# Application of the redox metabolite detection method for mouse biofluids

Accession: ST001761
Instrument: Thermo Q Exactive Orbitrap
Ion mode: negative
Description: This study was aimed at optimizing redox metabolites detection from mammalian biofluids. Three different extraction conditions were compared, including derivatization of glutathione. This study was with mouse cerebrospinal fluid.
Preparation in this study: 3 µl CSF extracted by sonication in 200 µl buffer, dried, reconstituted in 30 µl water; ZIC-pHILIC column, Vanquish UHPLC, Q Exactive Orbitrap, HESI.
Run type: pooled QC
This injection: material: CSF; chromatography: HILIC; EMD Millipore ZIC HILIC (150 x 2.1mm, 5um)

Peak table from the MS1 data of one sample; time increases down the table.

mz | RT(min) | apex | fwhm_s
261.948 | 10.71 | 1.7e5 | 14
146.994 | 10.71 | 1.0e5 | 9
116.983 | 10.71 | 9.1e4 | 39
580.956 | 10.71 | 6.9e4 | 28
78.959 | 10.71 | 6.6e4 | 53
345.058 | 10.71 | 5.9e4 | 16
232.925 | 10.71 | 4.9e4 | 22
217.036 | 10.71 | 4.7e4 | 13
428.991 | 10.71 | 4.0e4 | 10
421.024 | 10.71 | 3.8e4 | 11
349.022 | 10.71 | 3.7e4 | 10
168.013 | 10.71 | 3.6e4 | 46
94.993 | 10.71 | 3.6e4 | 11
166.040 | 10.71 | 3.5e4 | 11
135.045 | 10.71 | 3.4e4 | 11
406.032 | 10.75 | 9.5e4 | 26
100.040 | 10.75 | 7.5e4 | 74
326.974 | 10.75 | 7.3e4 | 22
394.016 | 10.75 | 6.4e4 | 16
348.956 | 10.75 | 5.4e4 | 10
171.066 | 10.75 | 3.6e4 | 9
122.033 | 10.75 | 3.4e4 | 17
88.988 | 10.79 | 1.9e5 | 13
72.993 | 10.79 | 6.1e4 | 15
146.025 | 10.79 | 4.8e4 | 46
152.035 | 10.79 | 3.6e4 | 46
393.012 | 10.82 | 5.6e5 | 16
407.028 | 10.82 | 4.7e5 | 26
351.038 | 10.82 | 4.3e5 | 13
426.937 | 10.82 | 3.8e5 | 4
602.988 | 10.82 | 3.1e5 | 4
135.024 | 10.82 | 2.9e5 | 9
390.037 | 10.82 | 2.4e5 | 4
260.993 | 10.82 | 2.2e5 | 4
570.999 | 10.82 | 1.5e5 | 6
392.016 | 10.82 | 1.2e5 | 16
379.033 | 10.82 | 1.1e5 | 15
127.004 | 10.82 | 1.0e5 | 15
350.042 | 10.82 | 9.4e4 | 17
135.022 | 10.82 | 9.1e4 | 13
350.976 | 10.82 | 8.8e4 | 6
276.987 | 10.82 | 8.7e4 | 4
624.972 | 10.82 | 6.6e4 | 8
244.962 | 10.82 | 6.5e4 | 33
364.992 | 10.82 | 6.5e4 | 6
278.999 | 10.82 | 6.4e4 | 3
726.956 | 10.82 | 6.0e4 | 17
135.040 | 10.82 | 5.8e4 | 15
458.988 | 10.82 | 5.8e4 | 9
428.933 | 10.82 | 5.7e4 | 7
275.013 | 10.82 | 5.4e4 | 4
116.035 | 10.82 | 4.8e4 | 42
235.121 | 10.82 | 4.5e4 | 7
387.016 | 10.82 | 4.3e4 | 37
481.986 | 10.82 | 4.1e4 | 12
378.037 | 10.82 | 3.7e4 | 5
172.986 | 10.82 | 3.5e4 | 28
321.027 | 10.82 | 3.5e4 | 9
578.961 | 10.84 | 3.9e5 | 33
438.008 | 10.84 | 3.5e4 | 13
459.001 | 10.86 | 5.9e5 | 18
135.025 | 10.86 | 3.5e5 | 11
135.034 | 10.86 | 2.4e5 | 20
704.974 | 10.86 | 7.7e4 | 20
207.004 | 10.86 | 7.6e4 | 13
262.972 | 10.86 | 6.8e4 | 16
710.990 | 10.86 | 6.7e4 | 24
134.988 | 10.86 | 4.8e4 | 17
169.087 | 10.86 | 4.8e4 | 20
389.017 | 10.86 | 4.5e4 | 25
326.961 | 10.86 | 4.4e4 | 25
201.002 | 10.86 | 4.2e4 | 28
459.990 | 10.86 | 3.6e4 | 14
572.943 | 10.86 | 3.5e4 | 11
105.019 | 10.89 | 5.1e5 | 15
157.012 | 10.89 | 4.2e5 | 39
456.993 | 10.89 | 2.6e5 | 14
88.988 | 10.89 | 2.4e5 | 11
415.037 | 10.89 | 2.2e5 | 16
452.982 | 10.89 | 1.7e5 | 16
423.053 | 10.89 | 1.2e5 | 13
228.984 | 10.89 | 1.0e5 | 35
96.977 | 10.89 | 9.8e4 | 22
689.009 | 10.89 | 8.2e4 | 16
161.046 | 10.89 | 7.6e4 | 22
288.976 | 10.89 | 6.4e4 | 14
445.004 | 10.89 | 4.7e4 | 8
556.980 | 10.89 | 4.0e4 | 16
125.024 | 10.89 | 3.6e4 | 26
395.064 | 10.89 | 3.5e4 | 12
93.019 | 10.89 | 3.4e4 | 17
105.757 | 10.89 | 3.4e4 | 15
194.997 | 10.89 | 3.4e4 | 15
667.025 | 10.91 | 4.5e4 | 16
310.988 | 10.93 | 2.0e5 | 26
332.063 | 10.93 | 1.9e5 | 21
239.004 | 10.93 | 1.1e5 | 32
546.987 | 10.93 | 1.1e5 | 25
426.030 | 10.93 | 9.0e4 | 14
261.966 | 10.93 | 8.2e4 | 21
